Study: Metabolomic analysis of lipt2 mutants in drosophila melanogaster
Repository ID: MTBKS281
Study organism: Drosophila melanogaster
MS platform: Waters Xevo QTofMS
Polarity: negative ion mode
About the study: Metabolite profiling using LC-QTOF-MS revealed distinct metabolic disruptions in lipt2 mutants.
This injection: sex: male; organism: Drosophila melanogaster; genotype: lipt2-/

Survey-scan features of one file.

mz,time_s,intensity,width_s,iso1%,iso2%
119.031,1095,1.3e1,8,-,-
223.020,1095,1.1e1,6,-,-
120.931,1095,6.6e0,6,-,-
201.025,1095,3.0e0,6,-,-
186.968,1095,4.1e0,5,-,-
228.943,1095,3.0e0,8,-,-
291.984,1096,1.7e1,5,-,-
117.926,1097,1.5e1,8,-,-
108.904,1097,1.4e1,8,-,-
192.882,1097,6.1e0,4,-,-
244.967,1098,1.4e1,6,-,-
189.958,1098,1.0e1,5,-,-
60.016,1098,4.1e0,4,-,-
320.995,1098,5.1e0,7,-,-
182.078,1098,4.1e0,4,-,-
312.918,1098,4.1e0,6,-,-
179.012,1099,7.1e0,8,-,-
254.971,1100,6.1e0,4,-,-
114.058,1100,6.1e0,7,-,-
134.864,1100,5.1e0,7,-,-
125.046,1100,5.1e0,10,-,-
306.845,1100,2.0e0,6,-,-
194.880,1100,9.1e0,4,-,-
299.000,1100,5.5e0,6,-,-
160.915,1100,4.9e0,9,-,-
209.932,1100,3.0e0,4,-,-
202.985,1101,2.4e1,19,-,-
142.022,1101,1.3e1,7,-,-
89.027,1101,4.1e0,6,-,-
173.965,1102,8.1e0,3,-,-
223.022,1102,7.1e0,6,-,-
156.102,1102,7.1e0,7,-,-
134.944,1103,1.4e1,6,-,-
234.980,1103,5.7e0,8,-,-
104.952,1103,4.1e0,13,-,-
492.897,1103,3.0e0,6,-,-
291.992,1104,1.5e1,9,-,-
209.003,1104,6.1e0,5,-,-
118.930,1105,1.9e1,3,-,-
128.957,1105,1.6e1,4,-,-
188.969,1105,8.1e0,4,-,-
242.963,1106,2.2e1,8,-,-
158.935,1106,1.2e1,6,-,-
125.039,1106,5.1e0,6,-,-
192.960,1107,1.9e1,2,-,-
110.898,1107,1.5e1,17,-,-
254.965,1107,9.1e0,5,-,-
170.839,1108,7.1e0,5,-,-
72.941,1108,3.0e0,6,-,-
352.948,1109,6.4e0,6,-,-
192.872,1110,9.1e0,7,-,-
336.972,1110,9.0e0,6,-,-
434.947,1111,7.1e0,7,-,-
108.901,1112,2.3e1,12,-,-
338.945,1112,1.1e1,6,-,-
144.973,1112,7.1e0,10,-,-
125.040,1112,5.1e0,4,-,-
294.924,1112,2.0e0,3,-,-
158.990,1112,2.2e1,12,-,-
172.833,1112,6.1e0,6,-,-
179.019,1112,6.1e0,10,-,-
89.025,1112,5.1e0,3,-,-
165.004,1113,5.1e0,5,-,-
225.930,1114,5.1e0,4,-,-
128.962,1114,1.8e1,8,-,-
118.970,1116,9.1e0,8,-,-
72.946,1116,6.1e0,6,-,-
249.984,1116,1.8e1,11,-,-
117.926,1116,1.7e1,4,-,-
92.926,1116,1.3e1,8,-,-
89.030,1116,3.0e0,5,-,-
94.925,1117,1.2e1,11,-,-
144.978,1117,6.7e0,8,-,-
580.896,1117,2.0e0,4,-,-
192.877,1118,1.4e1,8,-,-
182.964,1118,7.1e0,8,-,-
119.031,1119,1.1e1,8,-,-
231.976,1119,1.0e1,4,-,-
232.973,1119,7.1e0,7,-,-
322.966,1119,6.1e0,9,-,-
112.984,1120,1.3e1,6,-,-
291.996,1120,9.1e0,6,-,-
288.872,1120,3.0e0,6,-,-
302.916,1120,2.0e0,6,-,-
202.991,1121,1.6e1,6,-,-
118.969,1121,1.6e1,11,-,-
172.831,1121,1.3e1,9,-,-
158.930,1121,8.6e0,8,-,-
72.940,1121,8.1e0,4,-,-
190.865,1121,5.1e0,10,-,-
320.997,1121,4.7e0,4,-,-
154.900,1121,4.1e0,6,-,-
102.957,1121,1.2e1,6,-,-
128.958,1121,1.1e1,13,-,-
134.943,1122,2.1e1,6,-,-
494.858,1122,3.0e0,6,-,-
312.924,1123,4.1e0,6,-,-
243.956,1123,2.0e0,6,-,-
249.976,1123,1.7e1,4,-,-
120.927,1123,5.1e0,5,-,-
188.968,1124,3.0e0,4,-,-
94.923,1125,1.8e1,5,-,-
192.958,1125,1.4e1,6,-,-
117.929,1126,1.1e1,8,-,-
192.954,1126,1.5e1,9,-,-
242.973,1126,1.2e1,7,-,-
119.031,1126,9.1e0,6,-,-
118.929,1127,1.7e1,32,-,-
112.894,1127,1.0e1,13,-,-
170.836,1128,2.1e1,7,-,-
74.937,1128,3.0e0,4,-,-
89.024,1128,3.0e0,2,-,-
199.795,1128,2.0e0,6,-,-
194.948,1128,8.0e0,7,-,-
234.968,1128,4.4e0,6,-,-
341.105,1129,6.1e0,4,-,-
104.953,1129,4.1e0,13,-,-
217.051,1130,1.6e1,8,-,-
160.845,1131,4.1e0,4,-,-
216.923,1131,1.1e1,6,-,-
221.845,1131,9.1e0,6,-,-
178.949,1131,7.1e0,6,-,-
164.837,1131,6.1e0,4,-,-
94.926,1132,2.0e1,6,-,-
170.910,1132,5.1e0,6,-,-
235.957,1132,5.1e0,7,-,-
157.996,1133,7.1e0,11,-,-
60.023,1133,3.0e0,6,-,-
112.900,1133,1.1e1,6,-,-
377.086,1133,5.1e0,7,-,-
142.017,1134,8.5e0,6,-,-
174.829,1135,1.1e1,6,-,-
134.944,1135,1.4e1,13,-,-
114.936,1135,7.1e0,8,-,-
227.930,1135,3.6e0,6,-,-
406.649,1135,2.0e0,6,-,-
318.726,1136,5.1e0,7,-,-
94.924,1137,2.2e1,7,-,-
221.855,1137,1.4e1,6,-,-
216.920,1137,1.3e1,5,-,-
199.812,1137,6.1e0,5,-,-
214.952,1138,3.0e0,4,-,-
197.811,1138,1.4e1,6,-,-
170.914,1138,5.1e0,8,-,-
176.888,1138,3.0e0,6,-,-
159.848,1139,6.1e0,12,-,-
146.866,1140,8.1e0,6,-,-
190.861,1140,7.7e0,6,-,-
142.021,1140,6.1e0,5,-,-
112.898,1140,1.5e1,14,-,-
74.941,1140,8.1e0,8,-,-
168.840,1142,2.4e1,10,-,-
104.953,1142,4.1e0,6,-,-
132.944,1142,2.4e1,6,-,-
119.035,1142,1.0e1,8,-,-
217.047,1143,2.4e1,8,-,-
150.879,1143,3.0e0,5,-,-
94.927,1144,2.6e1,13,-,-
174.831,1144,1.4e1,11,-,-
242.788,1144,1.1e1,6,-,-
194.875,1144,1.0e1,22,-,-
158.989,1144,8.1e0,8,-,-
225.942,1144,7.1e0,8,-,-
172.828,1144,1.8e1,8,-,-
162.842,1144,9.1e0,8,-,-
117.925,1145,1.1e1,10,-,-
114.054,1145,5.1e0,5,-,-
205.835,1145,2.0e0,10,-,-
158.984,1147,5.1e0,8,-,-
330.704,1147,2.0e0,8,-,-
202.091,1147,1.8e1,13,-,-
192.958,1148,2.1e1,30,-,-
174.831,1148,1.4e1,11,-,-
160.843,1148,9.1e0,13,-,-
203.097,1148,3.0e0,5,-,-
201.890,1149,7.1e0,12,-,-
184.828,1149,1.3e1,5,-,-
244.781,1149,6.1e0,11,-,-
174.886,1149,5.1e0,6,-,-
72.944,1150,2.6e1,32,-,-
221.851,1150,1.5e1,6,-,-
217.002,1151,2.1e1,8,-,-
118.968,1151,1.2e1,8,-,-
159.842,1151,7.1e0,7,-,-
142.018,1151,5.1e0,8,-,-
205.835,1151,2.0e0,10,-,-
172.833,1152,3.0e1,21,-,-
170.836,1152,2.9e1,5,-,-
226.810,1152,3.0e0,5,-,-
172.828,1152,2.7e1,5,-,-
197.804,1152,1.7e1,9,-,-
377.074,1152,7.1e0,6,-,-
316.724,1152,6.2e0,7,-,-
126.999,1153,2.9e1,20,-,-
217.050,1153,1.8e1,10,-,-
195.808,1153,1.3e1,11,-,-
218.927,1153,7.1e0,3,-,-
240.792,1153,4.9e0,5,-,-
332.689,1154,7.1e0,6,-,-
74.940,1154,8.1e0,6,-,-
328.896,1154,3.0e0,5,-,-
194.953,1155,5.1e0,8,-,-
163.839,1155,4.1e0,6,-,-
112.895,1156,1.7e1,7,-,-
117.927,1156,1.3e1,28,-,-
194.879,1156,1.3e1,12,-,-
181.069,1156,1.1e1,9,-,-
188.976,1156,2.0e0,8,-,-
184.831,1156,1.3e1,13,-,-
351.959,1156,6.1e0,3,-,-
269.954,1156,3.0e0,5,-,-
96.923,1157,9.1e0,14,-,-
267.939,1157,5.1e0,4,-,-
154.891,1158,5.1e0,6,-,-
268.799,1158,3.0e0,7,-,-
292.740,1159,2.0e0,6,-,-
114.055,1160,4.1e0,12,-,-
334.692,1160,3.0e0,7,-,-
94.926,1161,2.8e1,22,-,-
112.895,1161,1.8e1,6,-,-
199.803,1161,1.1e1,6,-,-
201.889,1161,9.1e0,6,-,-
196.871,1161,8.1e0,8,-,-
166.860,1161,7.1e0,4,-,-
142.021,1161,6.1e0,6,-,-
312.930,1161,3.0e0,5,-,-
194.958,1161,8.1e0,4,-,-
185.876,1161,5.8e0,6,-,-
235.961,1161,3.0e0,6,-,-
202.095,1162,1.3e1,7,-,-
119.037,1162,1.0e1,4,-,-
226.813,1162,7.1e0,4,-,-
120.924,1162,5.8e0,10,-,-
324.803,1163,3.0e0,8,-,-
216.999,1163,2.0e1,5,-,-
249.984,1163,8.1e0,6,-,-
201.959,1164,2.4e0,5,-,-
118.932,1165,1.4e1,8,-,-
223.015,1165,4.1e0,4,-,-
522.551,1165,4.1e0,7,-,-
156.102,1166,4.1e0,4,-,-
168.841,1166,2.2e1,15,-,-
195.810,1166,1.3e1,4,-,-
118.968,1166,1.3e1,6,-,-
170.835,1167,2.5e1,8,-,-
258.767,1167,1.1e1,7,-,-
276.026,1167,8.1e0,6,-,-
172.831,1168,2.4e1,9,-,-
146.871,1168,7.1e0,4,-,-
128.956,1169,9.1e0,8,-,-
202.987,1170,1.4e1,10,-,-
118.927,1170,1.2e1,8,-,-
194.874,1170,9.8e0,8,-,-
332.690,1170,4.1e0,6,-,-
174.961,1170,2.0e0,6,-,-
202.983,1171,1.8e1,7,-,-
118.971,1171,1.6e1,9,-,-
249.983,1171,1.2e1,8,-,-
184.834,1171,1.0e1,14,-,-
291.994,1171,1.0e1,6,-,-
218.919,1171,6.8e0,6,-,-
112.898,1173,1.4e1,10,-,-
196.876,1173,9.8e0,6,-,-
189.954,1173,9.1e0,6,-,-
158.933,1173,4.1e0,7,-,-
157.989,1173,8.0e0,7,-,-
170.904,1173,5.1e0,6,-,-
104.954,1173,5.1e0,5,-,-
74.939,1173,4.1e0,4,-,-
258.770,1174,8.1e0,6,-,-
242.968,1174,5.1e0,5,-,-
125.044,1174,3.0e0,6,-,-
83.022,1174,2.0e0,7,-,-
134.944,1175,1.5e1,5,-,-
300.744,1175,5.1e0,9,-,-
590.635,1175,3.0e0,5,-,-
304.860,1175,3.0e0,7,-,-
249.976,1175,1.7e1,10,-,-
172.836,1175,1.5e1,3,-,-
201.892,1175,8.1e0,10,-,-
218.007,1176,3.1e0,6,-,-
168.835,1177,1.0e1,11,-,-
200.098,1177,1.0e1,6,-,-
304.860,1178,3.0e0,7,-,-
250.978,1179,2.0e0,4,-,-
155.002,1180,3.0e0,4,-,-
316.725,1180,5.1e0,7,-,-
161.841,1180,5.1e0,4,-,-
316.730,1182,7.1e0,7,-,-
60.017,1183,3.0e0,4,-,-
134.893,1183,3.0e0,6,-,-
240.967,1184,1.4e1,4,-,-
192.882,1184,1.3e1,5,-,-
170.835,1184,1.4e1,6,-,-
219.039,1184,7.1e0,6,-,-
158.989,1185,1.6e1,4,-,-
157.994,1185,1.3e1,7,-,-
188.968,1185,4.1e0,4,-,-
202.989,1186,1.3e1,8,-,-
72.940,1186,8.1e0,6,-,-
125.037,1186,4.1e0,5,-,-
74.942,1186,3.0e0,4,-,-
119.030,1187,8.0e0,4,-,-
225.929,1187,6.1e0,5,-,-
188.976,1187,4.1e0,6,-,-
442.808,1187,2.0e0,5,-,-
418.968,1188,3.0e0,6,-,-
240.974,1189,1.7e1,6,-,-
216.927,1189,1.2e1,5,-,-
336.960,1189,7.9e0,4,-,-
203.885,1190,4.1e0,5,-,-
518.909,1190,2.0e0,4,-,-
192.959,1191,1.8e1,9,-,-
249.975,1191,1.5e1,11,-,-
128.961,1191,1.0e1,6,-,-
338.942,1191,5.1e0,5,-,-
125.041,1192,7.1e0,6,-,-
312.928,1193,6.8e0,8,-,-
366.888,1193,2.0e0,6,-,-
92.931,1194,1.3e1,3,-,-
102.957,1194,1.3e1,16,-,-
157.989,1194,1.2e1,6,-,-
162.843,1194,3.0e0,6,-,-
94.928,1195,1.3e1,4,-,-
336.969,1195,1.0e1,8,-,-
168.844,1196,1.0e1,3,-,-
224.970,1198,6.1e0,3,-,-
